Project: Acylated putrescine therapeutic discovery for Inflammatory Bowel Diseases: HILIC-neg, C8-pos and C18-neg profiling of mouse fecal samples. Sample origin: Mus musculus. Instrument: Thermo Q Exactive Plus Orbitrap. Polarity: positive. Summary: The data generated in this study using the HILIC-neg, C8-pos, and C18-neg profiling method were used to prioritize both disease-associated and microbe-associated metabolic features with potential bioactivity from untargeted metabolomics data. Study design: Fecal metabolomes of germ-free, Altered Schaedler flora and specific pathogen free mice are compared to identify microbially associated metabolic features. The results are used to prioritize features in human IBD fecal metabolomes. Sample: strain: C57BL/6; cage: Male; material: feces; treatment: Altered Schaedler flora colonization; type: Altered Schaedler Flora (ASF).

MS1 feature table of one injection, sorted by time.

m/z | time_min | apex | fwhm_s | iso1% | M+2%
463.451 | 9.48 | 4.9e5 | 4 | 32 | -
824.659 | 9.48 | 2.9e5 | 3 | - | -
480.478 | 9.48 | 5.5e5 | 4 | 33 | -
279.232 | 9.48 | 3.3e5 | 7 | 18 | -
485.433 | 9.49 | 4.4e5 | 3 | 36 | -
593.599 | 9.49 | 6.6e5 | 4 | 41 | -
683.598 | 9.49 | 2.7e5 | 5 | 58 | -
692.617 | 9.52 | 9.9e5 | 4 | 48 | 10
670.635 | 9.52 | 9.0e5 | 4 | 52 | 11
730.575 | 9.52 | 4.5e5 | 3 | 47 | 15
638.608 | 9.52 | 2.3e5 | 6 | - | -
666.640 | 9.53 | 5.6e5 | 4 | 47 | -
688.622 | 9.53 | 5.5e5 | 3 | 48 | 13
660.591 | 9.53 | 2.8e5 | 4 | 50 | -
628.552 | 9.53 | 2.4e5 | 6 | 54 | 19
791.602 | 9.53 | 4.2e5 | 3 | 51 | -
685.654 | 9.53 | 3.1e5 | 5 | - | -
930.656 | 9.53 | 2.5e5 | 4 | 51 | -
669.543 | 9.55 | 1.1e6 | 4 | 37 | 9
684.651 | 9.55 | 7.4e5 | 4 | - | -
871.695 | 9.55 | 2.8e5 | 4 | - | -
884.659 | 9.55 | 2.6e5 | 3 | - | -
664.588 | 9.55 | 7.3e5 | 3 | 48 | 15
857.606 | 9.55 | 2.5e5 | 4 | 52 | -
894.702 | 9.56 | 3.0e5 | 3 | 58 | -
872.721 | 9.56 | 2.3e5 | 4 | 55 | 25
682.635 | 9.57 | 7.0e5 | 4 | 47 | -
679.431 | 9.57 | 4.7e5 | 4 | 47 | 11
621.534 | 9.58 | 1.0e6 | 6 | 19 | -
704.617 | 9.58 | 6.8e5 | 4 | 45 | 14
636.505 | 9.59 | 4.7e5 | 6 | 31 | -
616.579 | 9.60 | 7.2e5 | 6 | 16 | -
612.576 | 9.60 | 2.3e5 | 4 | 48 | -
341.305 | 9.61 | 5.9e5 | 7 | 25 | -
832.610 | 9.61 | 3.4e5 | 6 | 65 | 26
635.502 | 9.61 | 1.2e6 | 6 | - | -
787.669 | 9.61 | 4.8e5 | 4 | 51 | -
721.595 | 9.64 | 4.4e5 | 6 | - | -
596.562 | 9.64 | 3.3e5 | 3 | 32 | -
580.603 | 9.64 | 3.2e5 | 3 | 38 | -
830.709 | 9.64 | 1.0e6 | 4 | 53 | 15
601.517 | 9.64 | 9.3e5 | 4 | 40 | -
813.686 | 9.65 | 5.0e5 | 4 | 48 | 15
603.534 | 9.65 | 3.9e5 | 4 | 43 | -
626.591 | 9.65 | 3.8e5 | 3 | 44 | -
677.625 | 9.68 | 4.2e5 | 4 | 21 | -
654.640 | 9.68 | 8.6e5 | 4 | 49 | 12
676.622 | 9.69 | 8.5e5 | 4 | - | -
624.237 | 9.69 | 2.3e5 | 3 | 57 | 41
620.598 | 9.69 | 2.4e5 | 3 | 40 | -
882.701 | 9.70 | 8.0e5 | 5 | 51 | 17
612.575 | 9.71 | 3.8e5 | 5 | 42 | -
600.572 | 9.71 | 3.5e5 | 3 | 36 | -
708.638 | 9.71 | 2.7e5 | 4 | - | -
860.719 | 9.72 | 6.0e5 | 5 | 53 | 17
536.438 | 9.72 | 2.8e5 | 4 | 45 | -
567.457 | 9.72 | 4.1e5 | 3 | 38 | -
813.568 | 9.72 | 4.0e5 | 3 | 53 | 17
622.613 | 9.72 | 2.7e5 | 4 | 47 | -
645.543 | 9.73 | 1.4e6 | 4 | 45 | 10
640.588 | 9.73 | 9.0e5 | 4 | 43 | -
644.596 | 9.73 | 3.1e5 | 4 | - | -
666.640 | 9.74 | 2.5e5 | 5 | 55 | -
850.675 | 9.75 | 3.4e5 | 4 | 54 | -
613.407 | 9.75 | 2.3e5 | 3 | 41 | -
688.622 | 9.76 | 2.6e5 | 5 | 49 | -
686.607 | 9.77 | 3.4e5 | 4 | - | -
664.624 | 9.77 | 2.6e5 | 4 | 41 | -
648.573 | 9.78 | 6.0e5 | 3 | 41 | 10
627.534 | 9.78 | 2.5e5 | 4 | 40 | -
545.541 | 9.78 | 7.6e5 | 4 | 40 | 11
670.613 | 9.78 | 3.0e5 | 4 | 46 | -
751.565 | 9.79 | 2.5e5 | 3 | 54 | -
596.598 | 9.80 | 4.3e5 | 4 | 43 | -
629.549 | 9.80 | 5.9e5 | 4 | 44 | 9
950.932 | 9.80 | 5.7e5 | 4 | 166 | -
952.269 | 9.80 | 2.6e5 | 5 | - | -
831.695 | 9.81 | 3.2e5 | 4 | 54 | -
753.582 | 9.82 | 1.2e6 | 3 | 57 | 18
573.522 | 9.82 | 9.3e5 | 4 | 41 | 10
551.540 | 9.82 | 5.1e5 | 4 | 45 | -
775.564 | 9.82 | 4.2e5 | 3 | 52 | 15
951.934 | 9.83 | 5.5e5 | 5 | 10 | -
784.625 | 9.83 | 2.8e5 | 3 | 54 | -
646.612 | 9.83 | 3.2e5 | 5 | 50 | -
624.629 | 9.84 | 3.5e5 | 6 | 44 | 17
570.525 | 9.85 | 7.8e5 | 4 | 39 | -
575.481 | 9.85 | 6.7e5 | 4 | 40 | 10
584.541 | 9.85 | 2.4e5 | 4 | 40 | -
719.596 | 9.85 | 3.1e5 | 4 | 64 | 22
714.640 | 9.86 | 3.7e5 | 4 | 47 | -
666.604 | 9.86 | 3.6e5 | 6 | - | -
852.691 | 9.86 | 2.3e5 | 4 | 46 | -
622.614 | 9.88 | 1.2e6 | 4 | 44 | -
671.559 | 9.88 | 5.7e5 | 6 | 45 | 11
644.596 | 9.88 | 5.2e5 | 4 | 46 | -
896.717 | 9.90 | 9.7e5 | 4 | 52 | 17
874.736 | 9.90 | 7.5e5 | 4 | 61 | 18
599.538 | 9.90 | 2.9e5 | 4 | 39 | -
847.643 | 9.90 | 2.7e5 | 4 | 62 | -
720.649 | 9.91 | 3.8e5 | 4 | 47 | -
698.667 | 9.91 | 3.7e5 | 5 | 49 | 13
487.449 | 9.91 | 3.5e5 | 4 | 33 | -
465.467 | 9.92 | 8.8e5 | 4 | 45 | 5
745.611 | 9.93 | 2.4e5 | 3 | 47 | 19
740.656 | 9.93 | 2.3e5 | 4 | 51 | 19
688.622 | 9.93 | 7.1e5 | 4 | 46 | -
835.644 | 9.93 | 3.3e5 | 3 | 56 | -
666.640 | 9.94 | 5.7e5 | 4 | 46 | -
656.583 | 9.94 | 3.5e5 | 4 | 47 | -
702.638 | 9.95 | 4.4e5 | 4 | 42 | 12
685.414 | 9.95 | 8.3e5 | 4 | 47 | 16
669.441 | 9.95 | 6.0e5 | 4 | 44 | 14
605.549 | 9.95 | 4.2e5 | 4 | 45 | -
680.656 | 9.95 | 3.2e5 | 4 | 48 | -
583.566 | 9.96 | 2.9e5 | 4 | 40 | -
652.661 | 9.97 | 5.0e5 | 4 | - | -
565.555 | 9.97 | 3.3e5 | 5 | 43 | -
674.642 | 9.98 | 2.6e5 | 4 | 47 | -
663.533 | 9.98 | 5.9e5 | 6 | - | -
653.664 | 9.98 | 2.4e5 | 3 | 25 | -
656.619 | 9.99 | 7.0e5 | 5 | 45 | -
587.538 | 9.99 | 4.0e5 | 4 | 41 | -
880.722 | 10.00 | 3.1e5 | 4 | 59 | 15
664.536 | 10.00 | 2.9e5 | 5 | 29 | -
541.475 | 10.00 | 2.6e5 | 4 | - | -
341.305 | 10.01 | 5.2e5 | 7 | 27 | -
540.469 | 10.01 | 4.1e5 | 3 | - | -
644.611 | 10.01 | 3.6e5 | 6 | 20 | -
571.488 | 10.01 | 2.7e5 | 4 | 44 | -
818.687 | 10.03 | 4.7e5 | 4 | 56 | 18
815.701 | 10.03 | 3.0e5 | 5 | - | -
638.645 | 10.03 | 2.8e5 | 5 | - | -
828.651 | 10.03 | 2.4e5 | 6 | 57 | 21
823.643 | 10.04 | 8.1e5 | 4 | 60 | 17
367.321 | 10.04 | 3.3e5 | 4 | 16 | -
591.571 | 10.05 | 6.5e5 | 4 | 45 | 10
640.625 | 10.05 | 6.0e5 | 4 | 44 | 11
626.609 | 10.05 | 8.8e5 | 4 | 40 | 10
647.537 | 10.05 | 2.3e5 | 3 | 40 | -
861.659 | 10.06 | 9.5e5 | 4 | 65 | 20
856.703 | 10.06 | 5.3e5 | 3 | 54 | 15
749.548 | 10.06 | 3.0e5 | 3 | 58 | 17
744.594 | 10.06 | 2.7e5 | 4 | 58 | 16
575.538 | 10.07 | 5.7e5 | 5 | - | -
553.556 | 10.08 | 4.3e5 | 5 | - | -
636.629 | 10.08 | 6.6e5 | 4 | 43 | -
682.671 | 10.09 | 5.6e5 | 4 | 44 | 13
658.611 | 10.09 | 2.7e5 | 4 | 47 | -
536.438 | 10.09 | 7.6e5 | 4 | - | -
704.653 | 10.09 | 4.8e5 | 4 | 43 | 10
648.630 | 10.10 | 4.8e5 | 3 | 41 | -
734.664 | 10.11 | 3.3e5 | 6 | 48 | -
712.682 | 10.11 | 3.1e5 | 6 | - | -
584.562 | 10.11 | 2.9e5 | 4 | 42 | -
716.653 | 10.12 | 2.5e5 | 5 | 48 | 15
672.627 | 10.13 | 6.0e5 | 5 | 42 | -
620.577 | 10.14 | 5.6e5 | 3 | 49 | 14
650.645 | 10.14 | 4.8e5 | 6 | 47 | -
522.525 | 10.14 | 4.6e5 | 4 | 40 | 9
527.480 | 10.14 | 2.5e5 | 3 | 38 | -
572.541 | 10.15 | 2.5e5 | 4 | 39 | -
538.454 | 10.15 | 3.2e5 | 4 | - | -
577.497 | 10.16 | 2.8e5 | 4 | 43 | -
569.472 | 10.16 | 3.4e5 | 9 | 45 | -
662.587 | 10.17 | 2.3e5 | 4 | 48 | -
579.571 | 10.18 | 2.8e5 | 6 | 42 | -
624.630 | 10.19 | 2.3e5 | 5 | 45 | -
601.554 | 10.19 | 4.7e5 | 6 | 43 | -
654.622 | 10.19 | 4.5e5 | 3 | 45 | 15
397.383 | 10.19 | 4.2e5 | 4 | 29 | -
1059.000 | 10.19 | 3.4e5 | 21 | - | -
839.665 | 10.21 | 5.0e5 | 4 | 21 | -
1060.004 | 10.21 | 3.0e5 | 19 | - | -
536.438 | 10.21 | 1.2e6 | 4 | 46 | -
657.580 | 10.23 | 4.5e5 | 4 | 40 | 10
653.664 | 10.23 | 3.2e5 | 7 | - | -
674.642 | 10.24 | 5.5e5 | 7 | 46 | -
589.553 | 10.25 | 5.2e5 | 5 | 40 | 8
567.571 | 10.26 | 3.5e5 | 5 | 44 | -
524.540 | 10.26 | 2.9e5 | 4 | 43 | -
515.530 | 10.27 | 5.9e5 | 4 | - | -
543.493 | 10.28 | 7.7e5 | 8 | 45 | 10
565.475 | 10.28 | 2.6e5 | 8 | 43 | -
718.669 | 10.29 | 5.9e5 | 5 | 45 | 12
581.450 | 10.29 | 2.4e5 | 7 | 48 | -
696.687 | 10.30 | 7.6e5 | 5 | 46 | -
699.592 | 10.30 | 2.7e5 | 4 | 56 | -
749.548 | 10.31 | 1.0e6 | 4 | 52 | 16
669.537 | 10.31 | 5.1e5 | 4 | 50 | 17
662.623 | 10.32 | 1.0e6 | 4 | 54 | 15
727.566 | 10.32 | 4.0e5 | 4 | 56 | 20
758.609 | 10.32 | 3.9e5 | 4 | 63 | 19
839.673 | 10.32 | 2.5e5 | 4 | 52 | -
864.678 | 10.32 | 2.3e5 | 5 | 32 | -
920.732 | 10.33 | 1.3e6 | 6 | 53 | 18
613.571 | 10.33 | 3.7e5 | 4 | 61 | -
917.721 | 10.33 | 3.6e5 | 6 | 56 | 16
863.675 | 10.33 | 3.7e5 | 4 | - | -
664.660 | 10.36 | 8.5e5 | 4 | 43 | -
